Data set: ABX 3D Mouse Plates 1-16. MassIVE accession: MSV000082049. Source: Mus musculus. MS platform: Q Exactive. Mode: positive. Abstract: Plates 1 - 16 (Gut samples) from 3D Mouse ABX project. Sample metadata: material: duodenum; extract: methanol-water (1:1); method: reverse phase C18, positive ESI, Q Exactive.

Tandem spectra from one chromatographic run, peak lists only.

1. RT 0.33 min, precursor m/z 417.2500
* 60.0561/18
* 70.0655/100
* 72.0811/56
* 84.0445/18
* 84.0810/58
* 86.0966/87
* 87.0554/11
* 101.0711/12
* 102.0551/11
* 110.0714/30
* 112.0871/23
* 115.0868/15
* 116.0708/25
* 129.0660/16
* 129.1024/74
* 130.0864/20
* 143.1181/14
* 147.0767/16
* 147.1129/19
* 156.0770/21
* 157.1087/12
* 158.0927/36
* 171.1129/12
* 172.0714/9
* 175.1192/69
* 183.1492/12
* 186.0876/9
* 186.1237/9
* 187.1079/11
* 197.1289/20
* 215.1394/23
* 225.1717/15
* 271.1752/10
* 288.2030/43
* 399.2359/12
* 400.2206/9

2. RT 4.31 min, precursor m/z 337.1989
* 52.0500/2
* 90.9392/2
* 95.0859/4
* 102.9770/3
* 112.0151/2
* 124.8379/3
* 157.0737/3
* 209.1329/47
* 225.1631/3
* 227.1439/23
* 319.2428/22
* 337.1994/100

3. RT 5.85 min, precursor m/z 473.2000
* 73.9261/2
* 89.9529/3
* 104.1073/4
* 136.9310/5
* 154.9419/19
* 172.9525/43
* 177.8953/3
* 190.9626/6
* 210.9682/24
* 228.9775/19
* 319.1951/38
* 337.2054/26
* 455.1862/24
* 473.1985/100

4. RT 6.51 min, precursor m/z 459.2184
* 136.9315/14
* 146.9811/7
* 154.9421/31
* 172.9524/88
* 190.9629/30
* 210.9672/10
* 228.9776/8
* 286.8186/2
* 292.7107/2
* 385.1725/2
* 417.2384/3
* 441.2076/31
* 442.2064/3
* 459.2167/100

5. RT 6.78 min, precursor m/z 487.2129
* 62.0604/2
* 69.0702/2
* 146.9814/5
* 154.9419/4
* 168.9574/21
* 172.9525/12
* 186.9682/100
* 190.9628/3
* 204.9787/33
* 210.9673/7
* 224.9838/27
* 227.0005/3
* 228.9784/10
* 242.9935/28
* 246.9883/2
* 319.1947/41
* 337.2045/40
* 413.1769/4
* 427.1927/5
* 431.1891/4
* 455.1868/15
* 469.2061/4
* 473.1987/52
* 474.2006/9
* 487.2133/29

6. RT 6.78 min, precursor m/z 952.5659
* 71.0860/3
* 72.0812/3
* 72.9795/2
* 81.0702/2
* 86.0966/11
* 94.9714/3
* 95.0852/4
* 120.0809/3
* 120.9663/11
* 134.9814/3
* 145.0335/2
* 176.9935/4
* 182.0323/3
* 195.0033/11
* 202.9400/3
* 240.9562/4
* 335.1673/11
* 337.2728/4
* 341.3065/36
* 409.7791/3
* 443.2517/32
* 461.2651/100
* 462.2681/6
* 471.2483/13
* 472.6720/3
* 503.1836/5
* 504.3068/62
* 505.3062/5

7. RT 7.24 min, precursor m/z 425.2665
* 54.9823/5
* 75.0754/6
* 86.0964/7
* 145.9042/6
* 280.0301/7
* 284.1235/6
* 343.1941/11
* 425.2663/100

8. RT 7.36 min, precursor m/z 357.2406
* 61.9965/4
* 68.9753/4
* 74.9377/4
* 79.0720/5
* 86.0966/7
* 96.9457/4
* 115.9640/37
* 133.9748/9
* 184.0732/9
* 246.8596/5
* 264.2691/9
* 357.2404/100

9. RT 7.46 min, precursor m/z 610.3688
* 55.0567/6
* 55.9349/13
* 65.0800/6
* 72.9377/10
* 79.0545/12
* 90.9480/13
* 113.9762/7
* 114.0970/6
* 127.9917/7
* 129.9715/9
* 165.9709/8
* 284.1219/10
* 289.0869/11
* 303.1057/8
* 328.1118/14
* 330.1270/53
* 332.1435/100
* 333.1483/16
* 379.9680/7
* 521.5604/7

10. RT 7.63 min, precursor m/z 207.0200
* 115.9642/100
* 116.9725/5
* 133.9748/37
* 156.9908/5
* 165.9913/6
* 184.0017/11

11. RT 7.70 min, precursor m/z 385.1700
* 131.0002/15
* 140.9847/26
* 143.0003/17
* 155.0004/22
* 157.0161/13
* 167.0006/19
* 169.0160/22
* 170.9951/20
* 174.9902/43
* 177.0208/16
* 181.0162/11
* 183.0316/8
* 185.0111/20
* 186.9900/15
* 189.0059/100
* 190.9991/13
* 191.0362/9
* 193.0153/9
* 195.0317/9
* 197.0103/10
* 199.0266/11
* 201.0053/13
* 203.0211/18
* 205.0153/15
* 207.0316/10
* 209.0108/19
* 211.0265/23
* 215.0203/20
* 217.0531/9
* 223.0267/21
* 231.0679/10
* 237.0422/11
* 249.0427/10
* 251.0573/10
* 275.0585/8
* 385.1680/72

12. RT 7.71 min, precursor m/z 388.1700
* 132.9958/13
* 142.9803/26
* 144.9959/16
* 156.9962/16
* 159.0114/12
* 168.9955/15
* 171.0115/17
* 172.9912/17
* 176.9859/33
* 179.0166/13
* 183.0116/6
* 185.0271/11
* 187.0065/21
* 188.9855/15
* 189.0019/7
* 191.0010/100
* 192.0037/13
* 192.9973/14
* 195.0116/10
* 199.0063/11
* 201.0222/6
* 203.0012/5
* 205.0167/20
* 207.0120/17
* 207.0472/5
* 209.0274/11
* 211.0068/15
* 213.0220/16
* 217.0167/11
* 217.0345/5
* 219.0121/5
* 219.0488/10
* 221.0275/10
* 225.0224/12
* 239.0374/6
* 388.1662/34

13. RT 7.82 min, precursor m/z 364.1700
* 132.9958/44
* 142.9799/57
* 144.9957/38
* 155.0166/21
* 156.9958/26
* 159.0116/49
* 167.0163/11
* 168.9959/35
* 171.0116/45
* 172.9908/21
* 176.9856/78
* 179.0164/12
* 181.0319/12
* 183.0112/23
* 185.0264/39
* 187.0066/56
* 191.0010/100
* 193.0329/24
* 197.0266/12
* 199.0063/12
* 201.0220/30
* 203.0014/32
* 205.0173/49
* 207.0476/12
* 209.0638/21
* 211.0063/28
* 213.0226/40
* 225.0219/55
* 227.0382/39
* 229.0173/19
* 231.0325/73
* 237.0217/13
* 243.0323/27
* 251.0375/24
* 267.0688/30
* 364.1660/36

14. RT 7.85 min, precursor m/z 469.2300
* 62.9821/33
* 91.9273/10
* 124.9375/20
* 156.9641/53
* 381.3351/6
* 437.2037/77
* 469.2301/100

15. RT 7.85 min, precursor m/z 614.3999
* 55.9350/11
* 71.9297/3
* 72.9373/6
* 90.9476/9
* 128.9634/2
* 129.9717/3
* 131.9865/3
* 151.9768/8
* 165.9714/8
* 179.9877/2
* 183.9821/5
* 196.0182/2
* 223.0427/2
* 237.0581/5
* 238.0655/6
* 242.0595/2
* 255.0684/7
* 256.0754/5
* 263.0728/6
* 264.0820/4
* 269.0854/4
* 275.0734/14
* 276.0788/3
* 277.0890/13
* 278.0964/14
* 289.0893/5
* 291.1045/6
* 292.1108/2
* 295.0970/9
* 309.1146/2
* 330.1281/3
* 332.1418/16
* 334.1592/100
* 335.1657/11

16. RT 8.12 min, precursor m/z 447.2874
* 57.0343/3
* 77.0435/3
* 98.9844/27
* 99.0421/4
* 107.0438/3
* 113.0012/3
* 130.1583/4
* 155.0107/77
* 169.0263/7
* 183.0420/100
* 184.0728/6
* 239.8674/4
* 424.3846/4

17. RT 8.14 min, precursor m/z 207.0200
* 115.9642/100
* 116.9722/6
* 133.9748/36
* 156.9909/5
* 165.9912/6
* 184.0018/11

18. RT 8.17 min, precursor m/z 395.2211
* 115.9648/5
* 116.9721/46
* 116.9846/25
* 131.0005/17
* 143.0006/15
* 145.0159/25
* 153.0215/6
* 156.9795/4
* 157.0162/16
* 158.9952/34
* 162.9906/3
* 167.0366/14
* 169.0167/4
* 169.0535/4
* 170.9954/16
* 171.0313/4
* 173.0111/57
* 174.9903/74
* 177.0061/42
* 181.0526/15
* 185.0115/21
* 187.0264/18
* 189.0059/85
* 191.0217/20
* 195.0685/18
* 199.0273/15
* 203.0215/26
* 209.0832/15
* 213.0438/7
* 217.0374/6
* 313.1674/30
* 331.1781/100
* 332.1831/12
* 349.1887/47
* 354.1946/7
* 367.2001/7

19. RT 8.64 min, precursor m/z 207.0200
* 115.9643/100
* 116.9725/5
* 133.9749/38
* 156.9909/6
* 165.9912/6
* 184.0019/10

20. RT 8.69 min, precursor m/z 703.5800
* 83.0864/5
* 85.1015/5
* 86.0969/10
* 91.9267/15
* 91.9316/4
* 173.1924/4
* 184.0736/100
* 543.8837/5

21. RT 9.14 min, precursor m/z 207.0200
* 113.9639/3
* 115.9642/100
* 116.9724/5
* 133.9748/38
* 156.9909/6
* 165.9912/7
* 184.0018/11

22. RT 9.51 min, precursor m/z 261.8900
* 58.0656/100
* 65.9970/61
* 131.9124/78
* 165.2075/82

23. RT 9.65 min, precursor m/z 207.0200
* 115.9643/100
* 116.9724/5
* 133.9749/37
* 156.9910/5
* 165.9914/5
* 184.0019/10

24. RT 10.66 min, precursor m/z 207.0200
* 115.9642/100
* 116.9723/8
* 133.9748/38
* 156.9911/5
* 165.1136/4
* 165.9914/7
* 184.0017/12

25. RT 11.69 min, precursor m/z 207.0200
* 115.9643/100
* 116.9727/7
* 124.0871/2
* 133.9749/41
* 138.9806/2
* 148.0870/2
* 156.9913/5
* 165.1142/4
* 165.9912/5
* 166.0978/3
* 184.0020/12

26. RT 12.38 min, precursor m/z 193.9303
* 58.0657/24
* 65.0867/2
* 72.9375/3
* 90.9478/3
* 107.0490/4
* 111.1033/2
* 113.9640/4
* 131.9745/4
* 135.0440/74
* 141.9707/3
* 142.9778/5
* 164.9844/11
* 170.9139/26
* 170.9736/10
* 188.9249/100
* 193.9301/75
